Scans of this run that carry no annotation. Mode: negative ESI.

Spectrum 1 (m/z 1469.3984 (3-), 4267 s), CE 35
m/e, Relative intensity
1049.661, 100
1600.732, 43
1037.765, 35

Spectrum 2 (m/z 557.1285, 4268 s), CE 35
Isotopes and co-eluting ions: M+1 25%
m/e, Relative intensity
513.211, 100
510.278, 7
471.364, 5
461.433, 4
538.473, 4
389.169, 3
467.239, 3
405.420, 3
217.107, 3
418.953, 2
243.228, 2
489.431, 2
184.955, 2
493.374, 2

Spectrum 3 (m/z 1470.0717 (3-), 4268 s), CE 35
m/e, Relative intensity
1444.953, 100
1440.875, 67
1451.730, 48
791.130, 47
1320.739, 22

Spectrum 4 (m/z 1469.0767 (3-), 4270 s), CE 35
m/e, Relative intensity
1450.519, 100
1951.564, 43

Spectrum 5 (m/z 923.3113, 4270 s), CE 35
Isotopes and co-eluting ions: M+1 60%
m/e, Relative intensity
906.238, 100
907.338, 80
748.334, 63
728.264, 54
876.231, 47
877.359, 42
747.250, 32
749.352, 30
729.367, 24
727.196, 20
783.287, 19
782.411, 17
731.485, 16
568.208, 13

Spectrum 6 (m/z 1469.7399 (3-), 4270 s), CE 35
m/e, Relative intensity
1449.170, 100
842.238, 81

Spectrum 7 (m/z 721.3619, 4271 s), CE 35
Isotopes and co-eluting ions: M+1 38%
m/e, Relative intensity
675.017, 100
703.415, 19
471.262, 17
397.352, 10
678.094, 6
675.693, 5
329.344, 5
658.093, 5
706.216, 4
250.274, 4
558.443, 3
636.932, 3
507.316, 3
537.236, 3

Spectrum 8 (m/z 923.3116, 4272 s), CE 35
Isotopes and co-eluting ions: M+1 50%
m/e, Relative intensity
907.391, 100
906.232, 78
876.193, 52
728.342, 50
877.260, 44
748.264, 34
729.305, 29
749.279, 28
747.441, 23
783.329, 23
881.549, 18
730.468, 16
551.255, 14
782.373, 12

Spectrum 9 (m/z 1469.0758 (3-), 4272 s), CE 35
m/e, Relative intensity
1966.174, 100
808.603, 72
802.286, 29
1268.375, 26

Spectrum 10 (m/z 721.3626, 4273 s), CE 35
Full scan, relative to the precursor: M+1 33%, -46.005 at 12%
m/e, Relative intensity
675.245, 100
703.425, 12
681.828, 9
397.247, 8
471.408, 7
497.370, 6
676.048, 5
633.359, 5
274.878, 5
489.448, 4
660.381, 4
705.937, 4
658.326, 3
630.326, 3

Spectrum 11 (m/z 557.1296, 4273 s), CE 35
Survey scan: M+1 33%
m/e, Relative intensity
513.182, 100
471.280, 4
539.439, 4
461.266, 3
349.145, 3
511.277, 2
521.463, 2
494.893, 2
510.333, 2
519.434, 2
162.989, 1
307.196, 1
416.899, 1

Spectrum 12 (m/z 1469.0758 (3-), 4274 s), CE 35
m/e, Relative intensity
1310.208, 100
1035.944, 88
1088.549, 44
1413.953, 37
1066.507, 24
899.868, 19

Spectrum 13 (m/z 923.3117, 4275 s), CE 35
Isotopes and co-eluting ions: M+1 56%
m/e, Relative intensity
906.312, 100
907.376, 65
728.348, 45
748.104, 44
876.287, 43
729.250, 28
877.360, 24
749.329, 18
727.226, 16
888.244, 11
502.398, 9
552.063, 9
782.261, 9
731.382, 7

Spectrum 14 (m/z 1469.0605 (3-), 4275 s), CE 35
m/e, Relative intensity
1048.751, 100
554.881, 89

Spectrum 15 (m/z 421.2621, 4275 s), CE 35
m/e, Relative intensity
357.389, 100
375.142, 49
325.210, 44
403.310, 38
321.340, 24
339.379, 19
359.268, 19
341.224, 18
377.265, 16
187.106, 12
336.106, 12
239.228, 11
374.313, 11
264.230, 10

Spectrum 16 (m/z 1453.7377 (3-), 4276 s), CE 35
m/e, Relative intensity
1433.021, 100
1428.944, 91
1295.615, 70
1438.957, 53
1310.153, 30
1351.126, 30
1943.855, 28
1422.949, 25
1427.118, 13
1362.630, 13
1289.767, 13
1294.986, 9
1851.135, 9
1345.075, 8

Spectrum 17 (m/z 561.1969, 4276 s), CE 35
m/e, Relative intensity
515.266, 100
498.778, 84
329.349, 78
529.472, 73
543.540, 70
293.325, 62
409.397, 58
476.908, 58
497.542, 58
230.982, 58
236.937, 54
525.078, 49
517.549, 48
178.852, 45

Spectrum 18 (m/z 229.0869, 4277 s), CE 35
m/e, Relative intensity
174.051, 100
185.101, 5
214.045, 3
211.026, 2
183.033, 2

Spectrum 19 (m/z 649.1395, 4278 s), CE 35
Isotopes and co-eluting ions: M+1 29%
m/e, Relative intensity
606.336, 100
604.300, 48
632.491, 31
613.670, 19
482.564, 18
461.042, 14
585.581, 12
362.366, 12
592.622, 11
307.026, 10
395.385, 9
631.277, 8
552.711, 8
499.503, 7

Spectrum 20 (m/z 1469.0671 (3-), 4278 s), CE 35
m/e, Relative intensity
1371.661, 100
1450.646, 44
1425.932, 24
1231.484, 16
1432.621, 11

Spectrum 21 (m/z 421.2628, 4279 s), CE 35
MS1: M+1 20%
m/e, Relative intensity
357.369, 100
375.183, 73
403.193, 46
339.313, 44
376.866, 32
385.230, 16
277.290, 12
406.321, 10
345.685, 10
321.138, 10
185.033, 10
337.386, 10
213.014, 9
217.157, 9

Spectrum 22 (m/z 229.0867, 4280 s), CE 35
m/e, Relative intensity
173.981, 100
185.119, 4
211.126, 2
214.011, 1

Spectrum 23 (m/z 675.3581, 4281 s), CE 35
m/e, Relative intensity
397.246, 100
415.264, 43
287.087, 10
235.221, 9
305.103, 7
277.333, 6
656.142, 4
629.044, 3
599.233, 3
555.518, 3
591.262, 3
657.065, 3
471.428, 2
547.445, 2

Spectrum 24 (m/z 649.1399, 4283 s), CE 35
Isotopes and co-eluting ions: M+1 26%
m/e, Relative intensity
605.328, 100
603.153, 13
583.638, 5
613.490, 4
630.843, 3
352.169, 3
309.309, 3
272.231, 3
301.319, 3
545.484, 2
343.280, 2
594.610, 2
631.683, 2
249.048, 2

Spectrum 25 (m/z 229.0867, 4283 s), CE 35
m/e, Relative intensity
173.973, 100
185.133, 3
214.057, 1
211.159, 1
183.140, 1

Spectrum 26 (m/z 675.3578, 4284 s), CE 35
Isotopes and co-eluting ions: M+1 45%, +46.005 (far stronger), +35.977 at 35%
m/e, Relative intensity
397.195, 100
415.227, 43
277.298, 8
235.177, 7
305.178, 6
657.368, 4
253.212, 4
287.175, 2
630.911, 2
599.463, 2
429.430, 1

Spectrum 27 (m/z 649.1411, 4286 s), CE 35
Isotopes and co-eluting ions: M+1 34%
m/e, Relative intensity
605.240, 100
631.361, 11
487.323, 9
555.550, 4
397.225, 4
617.712, 3
603.077, 3
604.509, 2
319.140, 2
630.269, 2
361.318, 2
274.139, 2
413.201, 2
613.606, 2

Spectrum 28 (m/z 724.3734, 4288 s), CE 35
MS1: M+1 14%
m/e, Relative intensity
678.426, 100
677.619, 58
399.184, 24
664.092, 17
608.181, 8
400.403, 8
582.328, 6
710.322, 6
446.310, 6
696.800, 6
576.226, 5
336.158, 4
416.328, 4
474.395, 4

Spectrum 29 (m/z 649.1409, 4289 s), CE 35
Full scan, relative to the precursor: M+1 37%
m/e, Relative intensity
605.362, 100
602.990, 14
630.633, 9
585.584, 7
614.971, 7
417.498, 5
599.402, 5
613.469, 5
631.556, 5
415.070, 4
319.153, 4
537.888, 4
401.320, 4
614.138, 4

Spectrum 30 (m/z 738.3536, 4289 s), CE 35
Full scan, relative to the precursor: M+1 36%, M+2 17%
m/e, Relative intensity
694.154, 100
696.219, 78
720.411, 58
702.564, 43
314.116, 39
625.426, 37
364.413, 35
692.198, 31
626.671, 30
705.855, 30
402.274, 19
385.910, 19
630.945, 13
647.703, 13

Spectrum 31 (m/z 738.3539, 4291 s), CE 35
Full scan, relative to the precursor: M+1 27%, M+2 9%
m/e, Relative intensity
402.364, 100
720.135, 85
694.010, 65
593.615, 47
631.075, 41
401.385, 40
650.260, 34
652.013, 34
638.326, 32
702.249, 29
692.502, 26
383.329, 26
666.489, 23
605.310, 22

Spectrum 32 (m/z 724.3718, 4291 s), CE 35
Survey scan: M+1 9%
m/e, Relative intensity
677.834, 100
678.447, 60
664.522, 16
676.091, 9
400.318, 9
694.028, 8
691.145, 6
446.262, 5
464.046, 4
680.407, 4
359.340, 4
598.584, 4
587.518, 3
398.828, 3

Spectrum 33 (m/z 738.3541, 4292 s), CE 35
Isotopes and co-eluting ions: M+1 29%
m/e, Relative intensity
401.932, 100
443.392, 88
720.429, 76
607.528, 76
499.356, 74
637.535, 69
678.243, 56
403.300, 48
692.020, 46
545.614, 40
411.065, 40
697.386, 36
406.282, 35
694.382, 35

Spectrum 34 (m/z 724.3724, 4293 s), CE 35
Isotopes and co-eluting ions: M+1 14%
m/e, Relative intensity
678.359, 100
677.379, 53
664.524, 11
398.024, 10
399.409, 8
417.220, 7
676.563, 6
446.018, 6
393.192, 4
639.681, 4
400.424, 4
628.138, 3
304.966, 3
563.452, 3

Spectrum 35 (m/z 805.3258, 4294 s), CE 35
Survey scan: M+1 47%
m/e, Relative intensity
758.945, 100
675.243, 31
721.089, 29
761.057, 25
759.642, 13
474.232, 8
757.519, 7
533.439, 6
693.804, 6
767.446, 5
581.544, 5
559.541, 4
493.182, 3
544.164, 3

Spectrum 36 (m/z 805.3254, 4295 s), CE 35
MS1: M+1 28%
m/e, Relative intensity
759.158, 100
675.273, 87
761.550, 38
758.419, 30
721.214, 28
731.602, 13
786.610, 10
773.437, 9
524.453, 8
769.149, 8
461.235, 8
447.344, 7
740.539, 7
767.374, 6

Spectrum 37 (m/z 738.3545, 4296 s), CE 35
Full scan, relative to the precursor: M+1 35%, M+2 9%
m/e, Relative intensity
709.520, 100
697.438, 99
695.277, 67
661.114, 59
696.266, 51
451.417, 46
631.175, 33
408.284, 25
693.154, 24
466.028, 22
607.312, 19
583.341, 18
311.266, 17
651.490, 16

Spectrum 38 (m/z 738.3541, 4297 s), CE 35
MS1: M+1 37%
m/e, Relative intensity
403.425, 100
429.331, 96
721.533, 78
467.003, 77
563.464, 64
485.527, 46
545.370, 42
606.983, 41
311.307, 40
697.128, 40
722.515, 37
317.223, 36
351.338, 35
577.619, 34

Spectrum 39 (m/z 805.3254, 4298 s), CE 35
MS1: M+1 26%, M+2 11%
m/e, Relative intensity
758.996, 100
675.180, 29
721.281, 18
751.259, 11
761.103, 7
392.398, 6
672.532, 5
509.134, 5
372.430, 4
786.949, 4
728.194, 4
759.685, 4
775.745, 4
565.268, 3

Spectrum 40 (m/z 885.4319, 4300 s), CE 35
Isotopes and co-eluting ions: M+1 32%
m/e, Relative intensity
867.798, 100
842.812, 87
329.265, 79
839.534, 71
674.341, 66
291.017, 58
569.532, 55
757.335, 54
759.449, 50
864.705, 42
717.263, 39
800.293, 38
804.621, 36
592.862, 34

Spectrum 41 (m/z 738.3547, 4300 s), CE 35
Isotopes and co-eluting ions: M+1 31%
m/e, Relative intensity
402.307, 100
403.289, 72
697.322, 54
693.132, 42
447.766, 42
558.722, 41
694.993, 37
401.326, 26
703.440, 26
607.295, 25
299.163, 22
283.131, 20
499.004, 18
631.186, 17

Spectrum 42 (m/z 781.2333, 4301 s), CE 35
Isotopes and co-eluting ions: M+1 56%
m/e, Relative intensity
734.494, 100
737.120, 97
450.441, 62
718.289, 41
325.123, 39
697.178, 35
549.618, 33
763.545, 29
735.378, 26
455.472, 24
503.248, 23
762.258, 16
755.469, 14
701.624, 14

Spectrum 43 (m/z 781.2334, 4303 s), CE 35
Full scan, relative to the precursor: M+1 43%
m/e, Relative intensity
697.624, 100
737.285, 98
763.485, 78
731.475, 50
346.093, 41
449.975, 32
758.016, 29
553.431, 29
531.118, 29
701.057, 25
633.297, 24
290.946, 23
394.359, 20
555.364, 19

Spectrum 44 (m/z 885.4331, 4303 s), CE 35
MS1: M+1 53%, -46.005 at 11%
m/e, Relative intensity
867.249, 100
800.603, 57
667.319, 42
619.677, 37
857.884, 34
803.262, 33
848.596, 32
816.282, 32
849.219, 29
526.976, 27
483.474, 27
545.586, 22
783.536, 21
616.429, 20

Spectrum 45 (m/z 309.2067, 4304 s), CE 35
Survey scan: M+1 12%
m/e, Relative intensity
291.237, 100
171.126, 15
251.254, 13
273.211, 5
183.092, 3
209.171, 3
237.146, 3
265.110, 2
229.228, 2
239.138, 2
233.280, 2
211.138, 1
201.046, 1
235.001, 1

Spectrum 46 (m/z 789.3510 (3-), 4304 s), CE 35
m/e, Relative intensity
770.860, 100
458.223, 99
743.428, 97
745.362, 86
726.314, 66
599.604, 60
457.201, 58
341.475, 46
667.802, 44
673.834, 41
771.544, 35
277.379, 35
455.456, 33
717.476, 32

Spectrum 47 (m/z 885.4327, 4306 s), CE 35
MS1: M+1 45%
m/e, Relative intensity
778.961, 100
863.422, 77
840.925, 63
839.678, 49
846.703, 41
732.779, 38
736.903, 33
867.738, 30
789.471, 27
623.487, 27
797.814, 23
554.458, 23
828.466, 22
809.150, 18

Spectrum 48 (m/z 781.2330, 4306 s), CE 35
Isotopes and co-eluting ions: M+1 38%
m/e, Relative intensity
737.346, 100
763.415, 86
299.694, 32
682.684, 30
469.307, 28
405.397, 22
658.120, 21
762.539, 20
329.311, 19
773.215, 18
736.477, 17
718.427, 16
563.513, 16
640.315, 15

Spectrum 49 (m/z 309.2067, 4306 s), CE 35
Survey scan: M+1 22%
m/e, Relative intensity
291.225, 100
171.042, 18
251.168, 15
237.193, 4
273.294, 3
209.146, 3
233.296, 3
183.166, 3
235.165, 2
200.994, 2
265.080, 2
247.269, 1
218.981, 1

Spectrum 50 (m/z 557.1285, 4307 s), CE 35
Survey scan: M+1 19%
m/e, Relative intensity
513.164, 100
539.443, 7
349.216, 4
327.148, 3
471.345, 3
494.323, 2
477.451, 2
473.185, 1
513.769, 1
475.732, 1
287.183, 1
511.173, 1
225.186, 1
519.310, 1

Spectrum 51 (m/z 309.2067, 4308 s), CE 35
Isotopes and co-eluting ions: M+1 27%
m/e, Relative intensity
291.245, 100
171.086, 16
251.105, 14
273.093, 5
209.254, 3
211.049, 3
237.208, 3
247.202, 2
185.045, 2
183.068, 2
265.197, 2
223.190, 2
239.124, 1
221.264, 1

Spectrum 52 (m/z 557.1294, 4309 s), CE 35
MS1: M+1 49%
m/e, Relative intensity
513.229, 100
539.210, 6
511.089, 6
494.440, 2
529.576, 2
489.277, 2
449.443, 1
471.309, 1
217.243, 1
403.190, 1
527.388, 1
528.691, 1

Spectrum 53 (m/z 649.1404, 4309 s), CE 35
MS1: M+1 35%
m/e, Relative intensity
606.196, 100
604.045, 37
590.500, 32
605.432, 28
535.358, 21
415.136, 17
569.640, 15
585.861, 10
550.324, 9
508.303, 9
582.072, 9
421.885, 9
621.646, 8
632.711, 7

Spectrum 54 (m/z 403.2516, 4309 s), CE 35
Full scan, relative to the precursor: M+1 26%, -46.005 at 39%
m/e, Relative intensity
359.236, 100
341.360, 32
387.241, 9
388.069, 4
332.298, 3
362.315, 3
369.322, 2
220.775, 2
363.389, 2
287.144, 2
307.212, 1
259.305, 1

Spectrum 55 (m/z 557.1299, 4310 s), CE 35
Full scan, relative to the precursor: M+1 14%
m/e, Relative intensity
513.256, 100
349.305, 7
521.626, 3
347.249, 2
224.979, 2
463.237, 2
471.163, 1
432.500, 1
441.238, 1
359.206, 1
340.118, 1
477.745, 1
538.203, 1
436.091, 1

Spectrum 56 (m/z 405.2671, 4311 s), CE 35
m/e, Relative intensity
359.253, 100
341.415, 20
387.239, 8
361.117, 4
382.012, 3
370.236, 2
315.230, 2
241.154, 2
336.879, 1
369.251, 1

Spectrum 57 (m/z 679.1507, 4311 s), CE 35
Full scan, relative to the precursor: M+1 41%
m/e, Relative intensity
635.193, 100
633.562, 10
545.395, 5
623.989, 4
511.114, 3
582.577, 3
660.784, 3
628.291, 3
305.205, 2
281.246, 2
520.395, 2
400.292, 2
653.816, 2
619.648, 2

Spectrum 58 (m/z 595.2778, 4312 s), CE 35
m/e, Relative intensity
224.988, 100
299.156, 88
531.114, 26
577.127, 25
295.291, 25
551.245, 23
495.410, 20
460.245, 19
549.482, 19
497.497, 14
412.475, 12
441.496, 12
496.407, 11
521.262, 9

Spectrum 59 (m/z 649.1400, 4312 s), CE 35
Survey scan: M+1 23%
m/e, Relative intensity
606.262, 100
590.332, 40
631.331, 15
325.161, 15
405.868, 13
636.496, 13
506.376, 12
622.416, 11
604.076, 11
604.730, 11
631.946, 10
355.303, 8
419.152, 7
461.475, 7

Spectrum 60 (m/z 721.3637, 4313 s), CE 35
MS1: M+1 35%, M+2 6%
m/e, Relative intensity
676.286, 100
675.380, 62
397.334, 24
690.021, 16
398.192, 15
621.971, 9
409.235, 7
566.782, 6
713.154, 5
553.042, 4
548.267, 4
470.436, 4
614.098, 3
669.398, 3

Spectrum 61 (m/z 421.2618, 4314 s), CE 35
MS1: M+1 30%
m/e, Relative intensity
357.348, 100
341.206, 39
375.242, 38
403.312, 32
339.422, 28
325.378, 23
384.910, 22
377.358, 16
359.436, 12
185.210, 12
376.018, 7
343.056, 7
401.149, 7
378.235, 6

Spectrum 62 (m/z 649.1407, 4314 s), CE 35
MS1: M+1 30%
m/e, Relative intensity
606.238, 100
603.921, 28
604.715, 14
390.837, 12
365.350, 12
590.094, 8
272.080, 5
571.421, 5
635.228, 5
343.187, 5
228.778, 4
283.338, 4
632.387, 3
606.904, 3

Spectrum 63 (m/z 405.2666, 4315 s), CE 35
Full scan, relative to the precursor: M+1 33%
m/e, Relative intensity
359.208, 100
341.411, 31
387.254, 13
361.202, 4
345.247, 3
359.962, 2
241.065, 2
357.295, 1
325.401, 1
309.283, 1

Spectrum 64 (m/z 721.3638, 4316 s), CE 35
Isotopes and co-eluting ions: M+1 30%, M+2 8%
m/e, Relative intensity
676.337, 100
675.430, 54
398.312, 21
704.071, 18
465.261, 13
397.136, 10
409.289, 5
520.264, 4
483.465, 4
687.514, 3
298.312, 3
678.213, 3
637.392, 2
508.327, 2

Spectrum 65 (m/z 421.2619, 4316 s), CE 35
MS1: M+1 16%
m/e, Relative intensity
357.280, 100
339.358, 35
375.297, 26
377.696, 21
403.400, 14
405.691, 12
376.460, 10
351.177, 9
329.182, 8
353.303, 8
287.244, 8
327.235, 7
385.185, 5
349.013, 5

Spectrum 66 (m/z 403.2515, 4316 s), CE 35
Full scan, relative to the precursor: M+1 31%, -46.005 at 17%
m/e, Relative intensity
357.240, 100
339.250, 66
371.141, 49
217.126, 32
384.993, 18
367.405, 17
385.670, 8
305.347, 7
327.209, 7
299.158, 5
229.217, 5
247.219, 4
358.972, 4
375.244, 4

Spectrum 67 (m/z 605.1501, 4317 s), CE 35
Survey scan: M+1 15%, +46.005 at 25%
m/e, Relative intensity
269.045, 100
563.285, 57
545.324, 30
473.236, 27
587.303, 9
443.282, 5
561.708, 5
310.973, 3
568.709, 2
455.017, 2
569.692, 2
401.225, 1
564.480, 1
559.260, 1

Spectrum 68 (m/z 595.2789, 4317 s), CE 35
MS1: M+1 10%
m/e, Relative intensity
299.033, 100
224.902, 48
551.393, 28
577.100, 13
565.244, 11
509.954, 10
494.194, 10
351.169, 8
578.228, 7
535.282, 6
483.285, 6
295.163, 6
453.336, 6
261.205, 6

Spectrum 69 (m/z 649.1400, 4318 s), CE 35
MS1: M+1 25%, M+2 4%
m/e, Relative intensity
605.331, 100
631.486, 7
585.171, 5
602.439, 4
431.173, 4
603.112, 3
447.157, 2
599.513, 2
588.430, 2
537.439, 1
617.624, 1
420.463, 1
356.430, 1

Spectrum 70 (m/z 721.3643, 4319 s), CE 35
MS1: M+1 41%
m/e, Relative intensity
676.214, 100
675.079, 29
704.045, 13
465.412, 13
397.223, 9
703.416, 6
593.210, 5
661.370, 5
662.482, 4
603.387, 4
365.222, 4
657.701, 4
677.635, 3
686.427, 3

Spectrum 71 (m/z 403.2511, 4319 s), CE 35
m/e, Relative intensity
357.167, 100
371.054, 74
339.345, 58
217.119, 40
184.952, 21
385.151, 12
367.147, 11
299.125, 8
275.143, 8
375.022, 8
329.165, 6
353.156, 6
387.280, 6
332.295, 5

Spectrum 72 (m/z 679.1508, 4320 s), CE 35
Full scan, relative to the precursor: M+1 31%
m/e, Relative intensity
635.269, 100
642.497, 4
491.357, 3
661.531, 2
647.742, 2
583.397, 2
633.605, 2
660.469, 2
567.484, 2
331.408, 1
632.509, 1

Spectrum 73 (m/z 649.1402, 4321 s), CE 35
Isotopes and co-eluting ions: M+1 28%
m/e, Relative intensity
605.285, 100
372.032, 4
613.292, 4
603.011, 4
607.065, 3
575.657, 3
584.375, 2
599.094, 2
475.259, 2
496.280, 2
498.771, 2
545.071, 2
572.540, 2
622.998, 2

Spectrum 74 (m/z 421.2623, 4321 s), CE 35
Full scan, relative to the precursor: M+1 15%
m/e, Relative intensity
357.328, 100
375.124, 86
377.207, 55
339.201, 39
325.329, 35
317.200, 24
319.172, 19
323.177, 15
403.301, 15
359.351, 12
385.029, 10
386.361, 10
366.926, 9
185.137, 8

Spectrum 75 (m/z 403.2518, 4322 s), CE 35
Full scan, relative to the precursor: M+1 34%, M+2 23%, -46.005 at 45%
m/e, Relative intensity
371.222, 100
357.113, 100
339.370, 40
217.170, 40
185.136, 35
299.187, 18
327.238, 14
330.304, 11
384.787, 10
359.144, 10
329.097, 7
385.409, 7
186.939, 6
359.921, 6

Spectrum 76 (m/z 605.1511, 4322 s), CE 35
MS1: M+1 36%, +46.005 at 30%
m/e, Relative intensity
269.151, 100
563.347, 64
473.270, 29
545.313, 16
311.321, 10
443.204, 5
455.251, 4
587.646, 3
515.175, 2
586.969, 2
527.255, 2
418.861, 1
270.090, 1
566.871, 1

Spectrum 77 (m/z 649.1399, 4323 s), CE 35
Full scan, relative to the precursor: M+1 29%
m/e, Relative intensity
605.357, 100
604.488, 7
631.303, 6
612.419, 4
447.046, 3
445.543, 3
632.112, 3
303.013, 2
630.483, 2
435.477, 2
340.876, 2
571.031, 2
425.121, 1
503.377, 1

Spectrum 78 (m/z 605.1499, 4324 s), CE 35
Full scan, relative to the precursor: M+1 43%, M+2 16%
m/e, Relative intensity
269.057, 100
563.214, 67
545.207, 44
473.259, 31
311.262, 5
443.157, 4
383.154, 3
560.470, 2
517.846, 2
559.621, 2
447.479, 1
588.310, 1
587.451, 1
602.980, 1

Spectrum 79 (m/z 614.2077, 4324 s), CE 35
m/e, Relative intensity
541.241, 100
582.286, 66
431.686, 62
511.348, 60
585.578, 56
578.264, 55
591.041, 50
530.229, 46
567.018, 46
595.144, 46
558.555, 44
309.235, 44
377.832, 40
581.187, 37

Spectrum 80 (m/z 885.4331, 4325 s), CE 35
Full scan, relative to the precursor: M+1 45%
m/e, Relative intensity
867.964, 100
711.339, 39
869.177, 38
839.632, 28
801.982, 19
311.248, 18
850.286, 15
336.368, 15
484.554, 14
659.509, 14
745.418, 13
685.877, 13
555.541, 11
348.218, 10

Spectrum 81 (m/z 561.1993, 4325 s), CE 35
m/e, Relative intensity
543.022, 100
412.303, 47
514.969, 45
542.209, 44
517.076, 29
458.243, 19
513.959, 14
471.408, 14
500.554, 13
443.311, 9
468.381, 9
489.321, 8
429.251, 5
268.185, 5

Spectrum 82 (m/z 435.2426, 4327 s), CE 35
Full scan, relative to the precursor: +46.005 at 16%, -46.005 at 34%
m/e, Relative intensity
389.008, 100
335.271, 71
371.303, 64
399.201, 61
417.182, 54
353.283, 46
321.279, 44
309.364, 38
407.170, 36
400.267, 30
391.366, 26
396.973, 23
359.333, 22
288.968, 18

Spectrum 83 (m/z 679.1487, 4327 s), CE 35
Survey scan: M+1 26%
m/e, Relative intensity
635.329, 100
643.124, 7
633.340, 5
490.481, 4
632.540, 3
581.330, 3
646.575, 3
660.927, 2
511.506, 2
425.430, 2
649.351, 2
595.397, 2
472.210, 2
619.476, 2

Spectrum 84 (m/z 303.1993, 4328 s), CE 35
m/e, Relative intensity
285.274, 100
287.168, 4
257.072, 1

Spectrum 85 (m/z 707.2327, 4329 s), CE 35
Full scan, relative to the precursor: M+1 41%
m/e, Relative intensity
471.141, 100
539.136, 63
663.051, 35
495.161, 26
689.192, 13
685.043, 12
307.058, 12
451.288, 11
572.594, 10
427.210, 9
644.434, 6
454.511, 5
621.205, 5
215.180, 5

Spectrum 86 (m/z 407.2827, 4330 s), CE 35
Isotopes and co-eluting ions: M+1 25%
m/e, Relative intensity
389.245, 100
361.291, 60
343.305, 37
310.977, 16
363.348, 8
371.051, 4
329.349, 3
327.407, 2
307.186, 2
292.969, 2
374.971, 1
390.124, 1

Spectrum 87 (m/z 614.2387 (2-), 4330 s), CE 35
m/e, Relative intensity
505.117, 100
546.963, 93
569.490, 78
578.499, 74
377.169, 70
570.333, 69
314.134, 66
497.820, 63
535.786, 61
554.517, 47
577.321, 44
529.952, 43
436.251, 40
405.514, 38

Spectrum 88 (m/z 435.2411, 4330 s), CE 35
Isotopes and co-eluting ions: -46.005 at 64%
m/e, Relative intensity
389.031, 100
403.211, 54
417.323, 39
353.258, 26
390.881, 25
363.160, 22
309.240, 20
399.243, 15
397.413, 14
190.979, 11
371.186, 11
153.089, 11
281.267, 10
416.251, 10

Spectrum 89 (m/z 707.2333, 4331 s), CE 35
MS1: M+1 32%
m/e, Relative intensity
539.138, 100
471.239, 96
495.302, 32
663.261, 21
671.178, 6
688.399, 6
452.892, 5
572.387, 5
600.343, 4
598.038, 4
301.854, 4
557.016, 4
662.521, 3
307.056, 3

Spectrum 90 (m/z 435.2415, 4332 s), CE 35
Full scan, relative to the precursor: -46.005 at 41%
m/e, Relative intensity
389.095, 100
353.401, 38
391.174, 33
399.403, 30
417.024, 20
407.325, 20
295.368, 19
267.227, 19
347.199, 16
339.120, 14
291.108, 14
403.111, 14
319.112, 12
277.071, 12

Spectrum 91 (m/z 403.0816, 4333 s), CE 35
m/e, Relative intensity
371.122, 100
217.103, 40
185.109, 26
327.111, 14
357.195, 14
299.286, 14
329.205, 9
339.302, 8
385.204, 8
257.123, 6
359.160, 6
330.110, 4
384.227, 3
289.345, 3

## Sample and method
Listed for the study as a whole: Petroselinum crispum, blank sample
MS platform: LTQ-FT (Thermo Fisher Scientific)
This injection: organism: Petroselinum crispum; cultivar: Paramount; tissue: shoot
Study: LC-MS analysis of parsley
Repository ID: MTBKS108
